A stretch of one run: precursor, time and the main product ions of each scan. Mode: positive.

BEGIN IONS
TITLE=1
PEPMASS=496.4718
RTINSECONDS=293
479.465 15
479.425 3
479.391 43
478.498 18
478.465 76
461.434 38
455.312 42
438.428 20
436.313 47
436.290 3
434.467 12
414.294 4
414.272 100
411.175 3
377.124 11
302.156 10
283.182 5
256.267 2
135.119 5
88.110 8
59.065 21
END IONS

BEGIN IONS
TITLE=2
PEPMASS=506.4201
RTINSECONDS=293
506.420 100
489.426 3
489.343 4
489.323 19
489.295 11
488.476 4
488.430 3
448.413 3
433.250 17
377.193 6
321.133 4
321.113 3
265.058 2
88.113 67
88.084 1
END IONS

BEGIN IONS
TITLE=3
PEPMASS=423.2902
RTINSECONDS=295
423.291 100
405.388 2
405.279 1
387.176 1
365.336 1
363.354 1
352.207 9
351.201 4
311.168 5
310.161 8
309.159 3
294.134 1
293.142 1
253.088 11
252.086 14
251.082 6
240.079 1
239.080 1
224.095 1
223.066 1
214.989 1
210.058 1
149.025 1
126.096 1
END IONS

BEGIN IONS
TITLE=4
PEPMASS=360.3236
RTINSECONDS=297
360.324 100
343.330 4
343.227 2
343.188 2
343.163 3
343.146 6
343.116 2
342.322 2
325.201 2
324.244 1
302.137 8
301.331 14
301.158 2
301.146 9
300.321 6
300.090 2
196.945 2
163.076 31
105.033 7
99.042 1
91.053 1
88.121 1
85.034 1
77.043 3
END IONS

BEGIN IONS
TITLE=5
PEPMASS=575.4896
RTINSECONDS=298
558.465 76
515.336 4
488.345 4
280.163 8
279.156 4
205.089 4
150.028 3
149.024 6
89.117 18
88.114 100
END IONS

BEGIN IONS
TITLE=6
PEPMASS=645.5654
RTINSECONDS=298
645.574 100
628.421 27
585.337 5
585.306 30
585.277 11
522.334 2
367.411 2
367.375 6
366.416 3
366.367 2
300.332 6
159.113 5
159.094 1
106.075 3
105.073 3
88.119 1
88.111 2
END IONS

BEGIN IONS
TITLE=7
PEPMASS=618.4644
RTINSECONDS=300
618.469 100
601.521 6
601.447 2
601.426 2
560.386 4
530.447 4
340.395 19
340.328 2
327.259 3
324.359 5
300.324 11
295.216 3
132.139 68
86.099 3
END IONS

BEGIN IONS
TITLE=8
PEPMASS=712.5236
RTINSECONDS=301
712.521 100
694.493 2
630.448 6
413.258 4
365.230 2
322.347 19
300.335 14
300.317 3
88.121 1
88.111 4
59.064 2
END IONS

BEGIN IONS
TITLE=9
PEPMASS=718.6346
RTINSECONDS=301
718.628 58
700.527 4
603.539 5
300.325 100
185.078 3
184.073 19
END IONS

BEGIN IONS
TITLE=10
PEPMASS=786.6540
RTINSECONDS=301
786.652 100
487.334 41
431.269 16
375.206 10
300.326 29
END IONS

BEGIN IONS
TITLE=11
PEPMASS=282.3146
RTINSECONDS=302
282.317 100
265.219 2
247.132 1
241.032 1
240.198 2
240.170 3
240.153 1
240.127 2
223.149 1
223.115 3
222.158 1
208.090 5
207.099 2
207.081 3
206.091 4
198.065 2
197.089 2
181.091 2
180.978 10
179.112 1
155.120 1
152.033 20
151.028 24
150.026 13
149.023 10
139.009 2
127.084 3
102.972 1
69.073 1
58.072 1
58.065 2
57.076 1
55.056 1
END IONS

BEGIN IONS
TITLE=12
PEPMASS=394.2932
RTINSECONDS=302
394.297 100
377.336 26
377.311 9
377.274 4
377.257 13
376.353 68
362.346 4
358.368 6
352.393 8
311.139 20
281.171 10
280.153 7
219.088 7
195.132 18
195.119 10
168.032 19
152.027 33
151.032 20
151.020 9
150.027 50
149.022 25
142.158 7
88.112 3
85.103 3
59.058 5
END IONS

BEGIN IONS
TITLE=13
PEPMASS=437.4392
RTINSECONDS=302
420.400 3
420.332 5
420.317 25
419.432 5
419.394 17
395.327 6
392.319 3
392.298 14
392.278 12
379.386 6
379.364 3
379.234 6
378.364 6
377.302 15
377.258 3
377.130 100
350.348 12
300.316 9
280.172 4
280.152 2
279.060 4
261.040 42
217.050 21
167.037 6
150.037 3
150.026 4
149.027 22
140.144 3
123.123 3
121.023 2
113.133 2
109.096 4
88.112 22
END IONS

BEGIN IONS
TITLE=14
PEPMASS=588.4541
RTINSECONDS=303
588.453 100
553.474 5
545.348 5
487.334 4
431.267 3
425.405 8
310.344 19
310.324 13
309.225 4
300.319 17
189.135 1
149.023 1
102.129 21
101.111 2
59.066 1
END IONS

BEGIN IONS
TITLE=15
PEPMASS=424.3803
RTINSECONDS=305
424.381 100
407.389 13
407.350 3
407.330 2
406.440 14
406.411 4
406.374 7
389.365 3
389.266 2
378.369 2
368.391 2
368.361 2
366.374 12
364.380 2
364.350 1
364.259 2
351.348 5
347.319 1
339.009 1
326.341 8
323.221 2
322.312 4
322.297 2
298.316 4
295.124 1
282.315 8
280.301 2
254.292 3
239.147 6
149.019 2
137.131 1
113.099 1
99.045 4
84.084 1
71.053 2
59.064 5
END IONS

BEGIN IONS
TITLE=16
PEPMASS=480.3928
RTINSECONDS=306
480.395 100
478.875 3
463.419 1
463.400 5
463.366 1
463.321 2
463.277 1
462.451 3
462.410 4
462.260 4
462.229 1
445.227 1
444.398 3
439.364 2
439.328 1
422.400 15
420.127 1
368.284 6
367.280 3
362.382 6
357.053 1
356.390 3
339.281 2
300.327 2
297.089 2
284.336 2
207.031 1
182.122 1
168.000 3
167.989 5
90.122 1
90.118 1
89.117 9
89.073 1
88.114 30
59.064 4
END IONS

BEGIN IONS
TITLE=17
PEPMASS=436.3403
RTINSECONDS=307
419.376 10
419.324 65
419.247 3
418.398 15
401.372 5
394.329 6
391.286 85
378.370 13
377.130 25
376.401 6
376.380 3
376.333 19
376.292 6
279.167 9
279.153 17
275.162 11
261.145 3
261.036 3
217.055 4
167.032 16
149.024 100
127.150 3
121.032 4
113.137 4
113.057 4
71.086 11
59.063 3
57.073 4
END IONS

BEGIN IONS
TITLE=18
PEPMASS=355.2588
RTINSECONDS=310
338.391 9
338.342 100
338.178 3
337.378 2
337.345 16
321.313 6
312.385 3
312.364 6
303.306 4
294.924 2
285.330 4
285.289 2
284.330 3
269.298 4
268.169 5
255.289 3
165.070 2
142.122 2
135.118 4
97.104 3
57.072 3
END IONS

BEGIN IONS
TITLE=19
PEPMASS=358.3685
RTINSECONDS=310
341.364 17
341.095 23
340.384 100
339.383 3
338.382 8
272.295 8
256.967 5
256.302 10
254.286 5
END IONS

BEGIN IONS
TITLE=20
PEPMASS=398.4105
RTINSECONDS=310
398.408 100
381.377 10
380.426 17
380.388 17
366.407 1
366.377 6
363.366 1
363.321 1
357.151 2
353.358 1
352.353 1
342.379 1
342.334 4
340.356 6
338.346 3
331.293 1
325.310 1
324.371 1
310.353 1
310.328 1
298.304 3
296.335 2
285.173 1
282.313 2
163.143 1
123.113 1
97.101 1
88.112 1
59.063 17
57.075 1
END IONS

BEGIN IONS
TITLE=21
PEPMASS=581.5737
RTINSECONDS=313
581.579 12
564.423 17
546.511 2
536.441 3
536.410 3
523.520 100
506.479 2
505.509 12
505.486 5
462.514 2
303.143 13
302.144 13
301.136 5
266.143 3
59.065 3
END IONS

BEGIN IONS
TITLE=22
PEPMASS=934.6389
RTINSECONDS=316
934.638 100
917.636 1
917.597 1
899.627 1
899.587 1
874.447 1
861.550 3
843.553 1
805.495 7
787.513 1
787.477 2
749.421 21
731.414 8
693.363 12
675.351 4
639.422 2
637.304 8
619.286 3
599.513 2
583.365 2
581.243 5
563.226 3
527.301 9
471.236 5
415.175 4
END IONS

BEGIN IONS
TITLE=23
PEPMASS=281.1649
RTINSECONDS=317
281.164 28
207.092 16
206.090 8
205.085 5
151.028 100
150.026 72
149.023 48
122.031 4
121.030 5
END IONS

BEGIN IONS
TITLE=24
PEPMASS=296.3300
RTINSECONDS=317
296.332 36
279.159 19
205.085 18
149.024 100
121.029 3
END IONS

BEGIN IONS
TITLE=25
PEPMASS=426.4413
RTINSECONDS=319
426.442 100
409.411 4
409.385 3
408.465 1
408.422 2
408.396 3
370.365 9
368.389 59
340.358 2
338.374 2
300.327 4
298.313 2
296.337 4
284.297 4
283.319 1
282.315 2
111.082 2
59.062 22
END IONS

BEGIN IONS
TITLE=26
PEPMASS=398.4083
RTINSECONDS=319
380.424 100
380.390 17
380.370 4
366.368 3
342.344 3
342.310 3
340.355 48
338.970 3
338.379 7
338.352 2
324.357 6
59.063 34
END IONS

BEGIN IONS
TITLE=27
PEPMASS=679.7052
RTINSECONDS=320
679.709 28
368.389 4
340.358 100
312.362 4
END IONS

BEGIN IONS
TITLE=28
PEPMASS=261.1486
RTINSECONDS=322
261.149 7
202.082 13
160.040 23
160.005 51
159.031 28
158.993 59
150.068 5
139.996 21
99.977 34
98.989 13
98.976 100
59.061 10
END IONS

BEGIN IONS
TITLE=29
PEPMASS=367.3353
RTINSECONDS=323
350.349 43
349.348 9
332.337 24
331.321 2
322.310 6
280.101 3
268.264 2
255.254 4
185.174 3
182.163 3
164.153 2
163.148 3
161.133 2
150.138 3
149.131 4
138.127 3
135.115 5
133.096 2
122.105 2
111.119 3
109.103 2
97.103 7
95.088 3
89.116 29
88.113 100
88.077 3
83.088 4
81.072 3
69.073 5
67.059 3
57.071 4
END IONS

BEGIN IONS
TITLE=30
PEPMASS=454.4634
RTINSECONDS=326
437.430 5
436.448 4
413.266 100
301.139 3
END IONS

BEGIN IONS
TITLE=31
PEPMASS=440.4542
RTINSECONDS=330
440.452 100
423.413 4
423.380 1
423.217 1
422.432 29
422.380 1
408.387 1
405.367 1
384.379 4
382.407 25
380.315 1
366.380 1
354.370 1
312.366 2
298.303 1
296.331 2
284.292 1
282.311 2
198.991 1
180.980 2
170.083 1
88.110 1
83.089 3
69.070 2
59.064 6
END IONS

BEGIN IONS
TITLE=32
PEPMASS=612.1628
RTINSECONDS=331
595.149 26
595.123 17
554.455 7
487.055 20
373.087 6
371.110 15
355.074 100
312.376 8
304.210 24
297.085 40
281.050 75
267.016 10
207.037 9
END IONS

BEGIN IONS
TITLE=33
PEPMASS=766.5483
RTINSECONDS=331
766.542 100
749.511 24
731.523 2
625.520 5
623.513 32
623.489 15
577.501 3
413.442 3
413.266 81
385.386 5
376.351 3
368.337 2
341.305 6
339.288 14
337.271 7
313.363 2
313.273 12
312.365 5
311.257 3
301.148 2
301.138 2
184.068 3
END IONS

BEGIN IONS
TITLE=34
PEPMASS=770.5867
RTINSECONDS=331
770.586 26
712.550 7
711.441 7
653.466 12
417.347 3
413.268 100
411.946 3
380.375 2
312.362 9
301.136 2
208.000 4
184.074 3
END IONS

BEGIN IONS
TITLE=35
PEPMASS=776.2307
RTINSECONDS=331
776.230 100
741.203 12
725.200 1
717.453 2
717.410 1
603.534 1
593.453 2
591.556 1
591.514 1
590.505 1
519.139 2
503.105 13
445.120 17
429.084 16
415.034 3
389.119 2
384.386 1
371.101 30
355.069 28
341.019 10
297.087 4
281.051 11
266.997 5
223.063 4
221.075 1
207.028 2
184.070 1
147.060 1
END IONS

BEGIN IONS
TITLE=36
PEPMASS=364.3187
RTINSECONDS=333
364.317 100
347.296 1
346.335 3
329.266 9
282.315 5
281.159 5
157.066 1
138.139 2
121.025 3
88.111 3
86.092 2
86.079 2
86.072 1
83.048 1
81.069 2
67.068 4
58.067 1
END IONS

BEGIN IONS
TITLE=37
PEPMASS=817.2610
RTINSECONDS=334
817.266 100
800.551 28
800.513 14
730.545 41
730.522 68
674.518 52
674.474 26
614.524 37
601.502 25
364.292 48
363.277 19
354.367 9
184.080 27
184.067 7
59.063 12
END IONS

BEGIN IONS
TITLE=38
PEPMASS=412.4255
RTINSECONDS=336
412.426 100
394.408 1
354.371 15
59.064 72
END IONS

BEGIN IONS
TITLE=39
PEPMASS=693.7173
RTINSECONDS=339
676.516 11
578.528 14
550.492 61
549.487 5
415.272 8
414.273 8
413.266 3
382.406 15
368.390 16
368.357 4
354.374 100
340.394 5
326.375 3
326.342 4
312.362 14
302.144 3
301.141 3
282.278 10
185.077 6
184.073 37
END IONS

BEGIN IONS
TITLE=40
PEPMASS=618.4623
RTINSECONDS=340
618.466 100
562.402 13
475.297 1
340.394 1
88.113 23
END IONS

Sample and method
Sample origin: Mus musculus
Study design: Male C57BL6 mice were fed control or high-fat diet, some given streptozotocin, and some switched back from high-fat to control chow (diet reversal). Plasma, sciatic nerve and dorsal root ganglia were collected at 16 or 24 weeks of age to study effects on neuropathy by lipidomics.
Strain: C57BL/6
Material: dorsal root ganglia
Treatment: control diet
Time: 24 weeks of age
Project: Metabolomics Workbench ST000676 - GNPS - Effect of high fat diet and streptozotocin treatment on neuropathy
